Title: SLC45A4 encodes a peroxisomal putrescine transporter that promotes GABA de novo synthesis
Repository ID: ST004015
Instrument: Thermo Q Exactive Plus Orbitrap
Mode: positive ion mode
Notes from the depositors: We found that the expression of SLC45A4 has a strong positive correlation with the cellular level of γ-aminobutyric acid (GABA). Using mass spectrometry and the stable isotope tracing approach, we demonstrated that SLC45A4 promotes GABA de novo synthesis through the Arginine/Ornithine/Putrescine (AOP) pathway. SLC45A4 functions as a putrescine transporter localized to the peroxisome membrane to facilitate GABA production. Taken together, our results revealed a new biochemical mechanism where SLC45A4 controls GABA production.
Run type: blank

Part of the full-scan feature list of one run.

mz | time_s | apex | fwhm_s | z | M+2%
202.056 | 354 | 2.2e5 | 98 | - | -
114.128 | 354 | 8.1e4 | 99 | - | -
166.051 | 354 | 7.5e5 | 105 | 1 | -
136.103 | 355 | 5.6e4 | 10 | - | -
208.990 | 355 | 2.2e5 | 100 | - | -
204.994 | 357 | 6.1e5 | 101 | - | -
167.169 | 357 | 5.4e4 | 24 | - | -
165.965 | 358 | 7.4e4 | 98 | - | -
240.002 | 359 | 1.3e5 | 101 | - | -
166.667 | 360 | 2.2e5 | 97 | - | -
184.045 | 360 | 9.9e5 | 98 | - | -
106.086 | 360 | 3.3e5 | 14 | - | -
158.972 | 360 | 7.6e4 | 99 | - | -
239.106 | 361 | 6.9e4 | 12 | - | -
115.117 | 362 | 1.4e5 | 98 | - | -
226.072 | 363 | 7.6e4 | 95 | - | -
265.051 | 365 | 5.8e4 | 94 | - | -
197.992 | 376 | 8.2e4 | 108 | - | -
222.112 | 378 | 6.0e4 | 85 | - | -
266.955 | 381 | 6.6e4 | 144 | - | -
325.018 | 386 | 9.9e4 | 101 | - | -
206.027 | 397 | 2.6e5 | 111 | - | -
203.223 | 398 | 9.3e4 | 94 | - | -
404.992 | 398 | 7.9e4 | 35 | - | -
322.005 | 399 | 6.0e4 | 113 | - | -
128.953 | 399 | 5.3e4 | 18 | - | -
280.979 | 399 | 5.2e4 | 114 | - | -
364.016 | 405 | 1.0e5 | 108 | - | -
146.117 | 409 | 2.9e5 | 109 | - | -
129.139 | 409 | 1.5e5 | 91 | - | -
322.989 | 409 | 1.5e5 | 111 | 1 | -
223.058 | 416 | 9.9e4 | 106 | - | -
96.045 | 416 | 5.4e4 | 984 | - | -
194.117 | 417 | 1.1e5 | 320 | - | -
97.992 | 419 | 6.4e4 | 106 | - | -
92.071 | 420 | 8.8e4 | 128 | - | -
139.018 | 420 | 8.5e4 | 105 | - | -
245.042 | 420 | 6.1e4 | 100 | - | -
185.021 | 420 | 4.2e5 | 109 | - | -
141.005 | 421 | 3.1e5 | 107 | 1 | -
260.044 | 421 | 2.3e5 | 93 | - | -
297.990 | 421 | 7.4e5 | 103 | - | -
154.005 | 421 | 1.3e5 | 109 | - | -
211.012 | 421 | 8.6e4 | 100 | - | -
219.017 | 421 | 8.2e4 | 94 | - | -
414.953 | 421 | 6.5e4 | 22 | - | -
199.039 | 422 | 3.6e5 | 102 | - | -
496.956 | 422 | 1.2e5 | 46 | - | -
455.979 | 422 | 1.0e5 | 21 | - | -
254.996 | 422 | 6.1e4 | 24 | - | -
181.028 | 422 | 1.8e7 | 109 | 1 | -
241.049 | 422 | 2.4e6 | 101 | 1 | -
222.054 | 422 | 1.1e6 | 106 | - | -
218.033 | 422 | 4.6e5 | 100 | 1 | -
339.017 | 422 | 3.3e5 | 101 | 1 | -
299.970 | 422 | 2.4e5 | 103 | 1 | -
340.996 | 422 | 1.7e5 | 98 | - | -
182.026 | 422 | 1.4e5 | 107 | - | -
440.002 | 422 | 1.2e5 | 98 | - | -
480.978 | 422 | 9.7e4 | 99 | 1 | -
100.087 | 422 | 7.8e4 | 108 | - | -
342.975 | 422 | 6.2e4 | 21 | - | -
200.023 | 423 | 4.8e6 | 102 | 1 | 1
158.012 | 423 | 1.1e6 | 114 | - | -
177.007 | 423 | 1.3e5 | 100 | - | -
255.980 | 423 | 2.4e5 | 105 | - | -
358.011 | 423 | 7.3e4 | 24 | - | -
554.905 | 423 | 5.3e4 | 7 | - | -
158.996 | 423 | 2.6e5 | 102 | - | -
112.979 | 423 | 6.7e4 | 104 | - | -
457.958 | 423 | 5.6e4 | 22 | - | -
297.006 | 424 | 1.5e5 | 105 | - | -
256.964 | 424 | 1.3e5 | 101 | - | -
204.015 | 424 | 1.2e5 | 100 | - | -
301.949 | 425 | 5.9e4 | 26 | - | -
389.214 | 430 | 6.0e4 | 92 | - | -
284.185 | 431 | 2.1e5 | 151 | - | -
431.383 | 431 | 1.8e5 | 42 | - | -
416.372 | 432 | 8.2e4 | 118 | - | -
89.108 | 432 | 6.3e4 | 116 | - | -
273.253 | 435 | 5.9e4 | 40 | - | -
238.943 | 435 | 5.7e4 | 87 | - | -
388.211 | 435 | 2.4e5 | 148 | - | -
407.282 | 437 | 1.9e5 | 130 | - | -
436.341 | 437 | 1.5e5 | 46 | - | -
406.279 | 438 | 8.6e5 | 138 | - | -
282.932 | 438 | 1.6e5 | 121 | - | -
279.919 | 440 | 1.6e5 | 148 | - | -
162.907 | 442 | 1.1e5 | 64 | - | -
147.076 | 470 | 5.7e4 | 17 | - | -
265.955 | 474 | 5.2e4 | 79 | - | -
419.274 | 495 | 3.2e5 | 106 | 1 | -
444.379 | 495 | 1.3e5 | 113 | - | -
401.206 | 495 | 9.7e4 | 109 | - | -
323.039 | 515 | 6.1e4 | 42 | - | -
340.996 | 516 | 1.2e5 | 66 | - | -
455.979 | 518 | 9.0e4 | 39 | - | -
440.002 | 518 | 5.6e4 | 38 | - | -
166.667 | 519 | 6.9e4 | 58 | - | -
255.980 | 520 | 2.2e5 | 69 | - | -
